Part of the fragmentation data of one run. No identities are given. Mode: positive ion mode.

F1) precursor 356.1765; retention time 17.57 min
150.056 187
215.049 187
221.127 212
287.230 215
291.222 230
315.267 233
331.308 196
333.285 529
352.134 202
354.412 999

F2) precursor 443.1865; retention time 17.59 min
226.813 391
308.085 463
312.270 413
355.372 398
371.328 405
399.157 601
423.361 999
440.422 659
441.298 883
441.369 398

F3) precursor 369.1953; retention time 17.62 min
131.056 362
204.144 293
295.248 330
315.281 275
325.678 261
331.267 284
333.283 298
334.282 325
359.794 266
367.265 999

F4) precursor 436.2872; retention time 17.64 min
298.291 123
302.297 100
315.303 118
339.344 162
340.338 116
357.355 999
358.358 358
359.347 98
413.426 155
419.380 118

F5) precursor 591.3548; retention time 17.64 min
305.243 999
306.247 402
307.254 167
311.258 112
323.252 188
573.531 112
589.393 293
589.521 285
589.540 261
589.549 201

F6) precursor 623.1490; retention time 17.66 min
323.254 503
355.262 283
585.546 167
601.578 285
619.590 999
620.505 167
620.591 793
621.446 165
621.533 193
621.586 423

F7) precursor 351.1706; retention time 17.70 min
95.088 42
239.115 49
308.252 73
316.189 43
322.224 51
331.306 51
343.319 44
345.261 44
349.183 999
349.265 65

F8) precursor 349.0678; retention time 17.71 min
141.008 679
150.989 719
215.075 772
232.171 653
258.100 826
340.258 666
340.294 719
346.087 639
346.342 719
347.279 999

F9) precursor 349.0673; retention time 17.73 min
121.106 892
270.204 845
290.753 845
300.188 830
305.246 999
337.287 830
338.802 953
340.805 815
347.255 815
347.289 815

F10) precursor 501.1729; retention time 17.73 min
166.163 354
175.100 354
211.049 320
360.938 354
373.347 466
433.335 359
487.369 381
498.445 438
498.507 629
499.354 999

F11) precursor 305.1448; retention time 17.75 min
269.283 999
303.230 894

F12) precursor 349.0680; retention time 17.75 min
125.094 753
278.252 802
279.219 666
305.247 826
306.245 666
340.286 765
342.295 666
346.246 629
347.230 641
347.288 999

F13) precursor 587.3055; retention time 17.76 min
305.245 999
306.249 267
307.252 37
323.255 73
571.482 38
571.541 35
573.548 51
583.549 30
584.564 31
585.462 47

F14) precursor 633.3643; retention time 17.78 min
225.146 202
305.241 218
575.407 218
613.542 342
615.556 418
616.569 215
617.580 238
630.554 218
631.445 300
631.554 999

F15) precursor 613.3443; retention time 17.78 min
259.217 164
261.238 235
263.248 999
329.249 250
363.282 305
559.489 164
597.515 185
599.563 284
610.341 339
611.533 351

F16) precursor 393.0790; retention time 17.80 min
193.076 380
253.184 392
299.273 519
306.261 373
317.284 999
321.206 373
335.296 392
373.344 417
391.291 474
391.352 746

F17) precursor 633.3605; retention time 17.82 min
207.190 231
277.226 222
477.415 183
614.544 175
615.568 537
616.566 211
618.563 173
630.597 150
631.451 262
631.558 999

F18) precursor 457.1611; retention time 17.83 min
147.123 215
254.201 215
298.294 274
437.390 229
438.417 999
439.411 805
454.407 413
455.308 777
455.361 250
455.435 298

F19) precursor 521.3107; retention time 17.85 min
255.264 270
269.285 276
447.377 281
503.479 290
504.474 276
506.417 264
518.459 402
519.348 281
519.418 342
519.466 999

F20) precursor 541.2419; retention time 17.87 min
97.100 102
195.051 93
269.284 918
270.287 999
271.289 142
452.230 96
538.454 136
538.506 148
539.368 102
539.388 163

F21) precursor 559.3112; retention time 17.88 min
209.200 252
291.264 999
403.398 157
539.446 168
543.504 166
545.524 358
555.435 186
556.438 794
557.364 383
557.443 338

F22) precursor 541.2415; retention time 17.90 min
112.126 105
189.143 155
269.285 924
270.287 999
271.292 215
277.216 108
526.447 116
527.439 157
538.498 111
539.354 104

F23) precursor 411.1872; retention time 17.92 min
113.082 163
129.045 155
249.231 152
297.267 221
317.285 202
333.272 163
373.353 207
408.315 158
409.311 999
409.386 278

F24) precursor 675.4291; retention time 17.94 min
309.299 426
321.325 440
421.356 800
657.643 999
658.651 772
671.551 454
672.606 431
673.492 388
673.557 412
673.615 682

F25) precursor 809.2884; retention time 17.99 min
289.157 450
304.772 412
330.653 450
428.279 480
529.393 396
685.586 541
791.670 587
792.517 496
806.690 419
807.684 999

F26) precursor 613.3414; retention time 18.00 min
205.175 242
259.218 335
261.235 258
263.249 999
329.243 224
459.461 179
599.569 418
610.344 280
610.519 160
611.539 253

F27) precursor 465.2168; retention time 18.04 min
397.234 78
405.325 86
408.366 86
411.311 80
451.356 86
462.347 110
462.401 111
463.283 398
463.358 999
465.223 168

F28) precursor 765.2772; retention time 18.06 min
237.116 681
360.213 715
466.385 738
478.382 953
479.353 738
482.378 999
502.404 920
743.592 726
763.418 693
763.518 965

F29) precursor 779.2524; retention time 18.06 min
89.977 461
405.348 517
641.334 510
775.676 609
776.572 999
776.667 595
776.716 574
777.554 538
777.592 475
777.683 468

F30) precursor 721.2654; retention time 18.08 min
241.265 397
283.252 520
305.240 473
441.295 427
703.649 421
717.489 613
717.664 794
718.630 438
719.480 999
719.662 549

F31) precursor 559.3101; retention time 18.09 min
207.187 147
291.267 999
292.269 199
399.357 123
539.449 134
543.507 122
544.504 132
545.516 279
557.430 160
557.461 322

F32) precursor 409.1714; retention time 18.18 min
173.101 409
257.822 416
291.222 416
299.280 431
312.727 401
333.281 916
353.321 817
371.330 976
406.316 484
407.298 999

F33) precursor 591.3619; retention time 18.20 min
237.230 279
305.243 654
306.250 335
307.261 419
323.256 310
573.551 426
588.466 247
588.516 331
589.420 546
589.545 999

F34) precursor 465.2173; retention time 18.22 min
106.065 102
201.093 93
295.979 97
356.288 95
405.327 141
448.330 100
450.387 109
462.372 166
463.290 236
463.356 999

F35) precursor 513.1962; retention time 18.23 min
157.010 99
267.275 148
373.353 163
452.167 97
470.380 105
495.395 221
510.361 120
510.451 277
511.326 180
511.388 999

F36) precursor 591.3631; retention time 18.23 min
305.243 342
307.254 311
323.256 411
573.553 432
574.552 238
575.540 191
588.475 238
588.516 197
589.428 999
589.543 812

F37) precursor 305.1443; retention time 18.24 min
109.026 143
176.097 150
212.013 150
220.101 153
260.145 145
260.247 143
263.862 140
277.808 145
302.921 185
303.229 999

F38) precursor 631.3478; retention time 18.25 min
205.167 638
279.249 501
559.497 398
613.545 804
614.546 924
615.562 738
628.472 845
629.450 700
629.504 597
629.546 999

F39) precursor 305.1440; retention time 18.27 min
140.838 212
162.060 168
269.282 171
281.215 168
285.265 199
296.750 215
297.217 196
302.372 181
302.920 380
303.228 999

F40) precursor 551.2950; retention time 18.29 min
295.220 207
297.180 570
461.428 999
462.428 380
493.398 596
531.505 501
548.504 317
549.343 295
549.455 391
549.511 538

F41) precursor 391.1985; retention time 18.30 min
149.026 555
301.220 527
320.308 527
323.261 583
324.260 509
330.215 592
389.265 999
389.294 925
389.347 675
391.196 573

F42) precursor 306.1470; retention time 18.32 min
86.053 799
122.098 814
132.963 738
133.098 768
226.849 861
249.132 876
259.243 999
264.752 984
304.234 892
304.372 922

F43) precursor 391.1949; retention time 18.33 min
122.055 323
129.989 312
149.027 437
177.110 302
195.126 286
209.197 297
312.256 385
333.286 452
389.304 473
389.337 999

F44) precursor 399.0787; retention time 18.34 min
143.024 221
245.070 254
258.136 221
274.220 242
317.288 307
318.288 221
320.260 233
389.234 221
397.319 999
397.384 266

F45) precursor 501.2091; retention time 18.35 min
226.948 518
270.283 420
362.934 524
367.290 378
376.786 353
384.923 341
445.391 445
466.375 372
498.507 640
499.374 999

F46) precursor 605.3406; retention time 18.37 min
249.194 109
304.223 79
305.246 355
306.243 99
307.265 121
323.259 108
543.447 79
585.526 84
603.407 999
603.547 172

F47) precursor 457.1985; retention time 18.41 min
99.065 70
309.284 89
317.160 72
389.313 87
438.416 166
439.410 212
440.413 72
453.010 68
454.319 90
455.315 999

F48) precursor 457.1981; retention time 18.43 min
126.868 95
165.090 90
225.834 89
323.185 95
323.859 87
414.280 98
437.344 115
438.409 250
439.413 311
455.315 999

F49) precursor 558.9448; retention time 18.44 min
151.124 54
291.267 999
292.269 111
504.443 64
539.474 51
545.520 77
556.349 56
556.400 57
556.437 63
557.378 61

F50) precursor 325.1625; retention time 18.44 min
90.882 271
123.121 251
186.018 241
192.077 236
192.914 231
235.203 325
263.238 315
289.278 271
323.255 999
323.341 241

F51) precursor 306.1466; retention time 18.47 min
119.071 661
123.138 715
163.154 689
191.956 729
230.204 999
235.204 729
269.743 689
289.205 689
303.213 675
304.231 958

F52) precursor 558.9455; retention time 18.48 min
207.181 72
289.254 78
291.267 999
292.270 231
399.345 83
540.364 65
543.477 85
543.513 80
545.516 249
555.469 86

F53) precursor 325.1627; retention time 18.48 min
131.930 360
205.115 398
235.202 999
249.232 503
261.192 368
278.954 451
286.281 413
311.125 428
323.185 548
323.255 796

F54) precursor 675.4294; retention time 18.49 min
235.131 334
305.253 341
321.327 428
421.354 489
657.648 877
659.658 334
672.602 345
673.444 514
673.491 747
673.623 999

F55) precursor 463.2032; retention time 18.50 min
109.099 449
227.752 449
289.248 442
369.282 480
397.234 534
419.298 542
460.379 542
460.413 465
461.343 999
461.392 635

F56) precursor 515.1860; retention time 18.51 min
455.322 437
459.386 371
495.384 524
496.384 415
497.383 797
498.396 611
512.385 797
512.526 535
513.308 928
513.396 999

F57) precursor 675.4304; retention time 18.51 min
303.278 320
305.246 323
309.293 367
321.325 440
322.341 341
657.645 999
658.651 381
672.483 341
673.485 460
673.617 413

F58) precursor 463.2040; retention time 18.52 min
66.945 123
329.245 142
397.221 142
446.361 191
447.422 175
460.296 152
460.354 179
460.381 185
461.340 999
461.402 578

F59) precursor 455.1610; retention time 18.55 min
140.144 514
414.141 455
436.382 639
438.418 999
439.398 477
452.381 749
452.419 808
453.284 727
453.335 874
453.408 433

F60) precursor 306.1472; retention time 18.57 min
79.052 716
102.115 756
109.024 999
137.962 675
169.037 824
206.774 702
208.150 931
261.885 824
285.951 756
304.305 864

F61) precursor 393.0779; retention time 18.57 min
97.045 392
173.063 399
189.132 407
208.168 784
243.059 429
299.280 570
317.280 999
349.223 407
353.319 407
391.315 777

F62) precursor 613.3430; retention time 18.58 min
259.217 394
261.232 215
262.232 162
263.248 999
363.281 196
599.567 309
610.341 177
610.513 162
611.430 235
611.538 213

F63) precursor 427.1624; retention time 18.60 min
159.120 631
226.951 936
295.265 652
341.401 621
407.346 705
410.391 905
425.314 778
425.331 715
425.367 999
425.377 725

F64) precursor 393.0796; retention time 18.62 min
109.926 513
149.024 385
150.024 378
208.167 540
253.196 371
299.227 371
390.249 445
391.010 385
391.281 999
391.318 621

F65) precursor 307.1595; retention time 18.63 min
305.157 999
305.245 203

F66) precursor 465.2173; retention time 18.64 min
155.016 47
191.184 51
355.266 47
390.318 48
402.419 53
417.770 51
462.329 47
462.396 94
463.286 106
463.356 999

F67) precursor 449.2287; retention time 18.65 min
243.059 356
244.920 350
326.953 356
391.250 356
391.317 382
394.208 375
396.358 522
406.357 439
447.282 541
447.352 999

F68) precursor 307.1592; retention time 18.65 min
305.156 999
305.247 155
307.163 54

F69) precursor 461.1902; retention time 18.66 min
141.038 260
193.123 286
215.042 260
299.289 265
387.065 270
393.195 265
458.356 296
458.856 311
459.328 505
459.392 999

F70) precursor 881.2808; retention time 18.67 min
289.001 361
393.269 425
455.310 907
461.325 368
463.354 999
464.369 454
480.372 361
533.327 382
614.701 503
877.735 482

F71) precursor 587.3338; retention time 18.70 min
277.241 267
323.260 482
429.418 279
431.440 378
531.456 263
570.488 291
572.526 318
573.556 474
585.486 999
585.569 263

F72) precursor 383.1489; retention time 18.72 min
184.956 778
195.062 829
207.178 864
252.080 999
315.229 778
323.254 778
368.295 829
377.354 999
380.298 762
381.287 948

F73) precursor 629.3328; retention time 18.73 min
221.163 211
261.228 357
275.237 215
277.228 237
574.384 208
575.493 265
613.543 372
615.558 580
627.471 999
627.611 215

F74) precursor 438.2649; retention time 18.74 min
99.062 160
197.228 167
298.291 172
301.289 191
315.306 213
357.355 999
358.352 174
421.361 334
422.365 174
436.432 165

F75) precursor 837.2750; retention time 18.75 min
407.287 527
409.308 999
411.312 559
449.364 535
455.322 575
479.355 687
822.638 607
834.618 959
835.588 535
835.657 719

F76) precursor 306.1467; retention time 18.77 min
98.012 607
149.030 734
150.027 633
207.952 772
249.191 620
257.238 633
299.262 810
304.178 607
304.272 873
304.302 999

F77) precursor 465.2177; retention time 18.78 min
180.161 36
301.214 57
327.206 37
399.276 37
404.290 38
458.883 53
461.479 37
462.346 88
463.280 125
463.356 999

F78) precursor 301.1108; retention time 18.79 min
103.889 422
122.028 474
147.116 431
172.095 396
212.239 370
245.079 422
257.249 999
258.250 422
283.174 611
292.895 370

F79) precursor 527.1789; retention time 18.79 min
437.423 533
473.393 600
506.421 516
512.428 733
513.444 516
524.364 666
524.489 591
524.536 675
525.356 999
525.383 891

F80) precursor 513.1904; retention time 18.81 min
281.259 259
317.280 232
424.446 203
457.290 250
494.478 215
497.392 279
510.340 221
510.397 218
511.339 299
511.378 999

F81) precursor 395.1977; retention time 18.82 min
187.027 111
313.167 202
315.159 114
331.179 327
333.173 113
372.208 176
374.199 113
379.315 110
393.210 999
393.292 111

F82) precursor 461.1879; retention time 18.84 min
110.105 304
173.054 235
275.157 250
294.095 250
355.224 431
362.449 274
403.362 240
416.966 245
459.314 406
459.382 999

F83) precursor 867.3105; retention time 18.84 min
267.108 812
407.310 772
478.410 698
479.342 609
482.360 723
593.272 649
863.724 609
865.603 609
865.643 999
865.731 877

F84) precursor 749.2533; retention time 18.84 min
451.381 763
575.453 754
728.688 708
745.518 908
745.695 999
746.524 636
746.770 708
747.545 917
747.651 817
747.712 772

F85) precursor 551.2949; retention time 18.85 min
151.020 176
169.035 146
297.182 563
461.430 999
462.433 347
493.404 423
494.403 222
535.450 159
549.338 433
549.460 155

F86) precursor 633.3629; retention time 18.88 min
225.136 144
275.210 149
573.484 187
615.559 160
629.527 174
629.584 152
630.486 180
630.575 147
631.446 538
631.559 999

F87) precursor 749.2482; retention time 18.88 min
324.271 493
729.717 439
745.566 493
745.631 542
745.700 668
746.533 614
746.664 566
747.520 999
747.583 788
747.696 608

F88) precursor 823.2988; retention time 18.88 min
329.243 547
329.272 730
343.221 557
441.305 999
463.355 624
535.360 538
819.714 519
820.662 576
821.427 547
821.574 557

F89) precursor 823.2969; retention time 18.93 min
314.964 888
329.204 802
393.300 716
441.303 950
537.351 962
808.648 753
819.551 827
820.652 888
821.592 962
821.693 999

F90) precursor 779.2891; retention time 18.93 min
184.078 299
360.288 289
489.436 331
763.653 326
775.581 315
775.642 390
776.593 358
776.673 352
777.523 401
777.570 999

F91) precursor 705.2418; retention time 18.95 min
659.515 337
701.590 329
701.659 415
702.670 452
703.195 325
703.379 411
703.504 999
703.544 657
703.620 674
703.661 855

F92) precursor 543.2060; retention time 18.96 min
79.934 690
318.686 678
390.397 678
527.473 951
540.344 832
541.229 928
541.318 856
541.400 999
541.408 761
541.562 714

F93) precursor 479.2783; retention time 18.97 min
225.143 132
421.359 88
423.370 122
431.296 101
441.295 104
461.428 999
462.429 447
463.430 93
477.340 121
477.418 153

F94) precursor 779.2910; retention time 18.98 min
211.089 335
249.178 263
515.445 330
765.624 287
775.513 277
775.529 272
776.628 382
777.470 387
777.552 688
777.588 999

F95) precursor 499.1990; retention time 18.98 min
247.218 265
377.238 382
410.418 346
441.299 297
455.131 315
455.311 374
456.312 356
457.098 293
457.141 310
497.330 999

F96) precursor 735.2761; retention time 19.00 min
226.953 531
329.242 634
430.931 474
731.463 557
731.514 679
731.664 999
731.709 596
732.539 564
733.541 685
733.636 666

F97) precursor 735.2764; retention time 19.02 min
361.211 648
485.376 559
715.584 514
731.714 559
732.593 708
732.712 596
733.394 500
733.517 634
733.627 656
733.672 999

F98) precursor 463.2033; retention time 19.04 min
197.043 98
402.323 94
403.174 92
421.150 96
447.426 112
451.367 103
460.340 121
460.392 116
461.343 999
461.387 386

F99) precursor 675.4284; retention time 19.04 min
321.325 615
421.363 374
655.623 402
657.650 999
658.648 645
660.641 299
673.487 443
673.527 343
673.578 319
673.625 615

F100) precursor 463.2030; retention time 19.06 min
226.952 210
264.733 161
329.241 198
405.256 158
418.340 161
455.347 171
458.862 158
460.274 164
460.406 192
461.338 999

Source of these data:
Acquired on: maXis
Run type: blank
Project: Lichen isolates
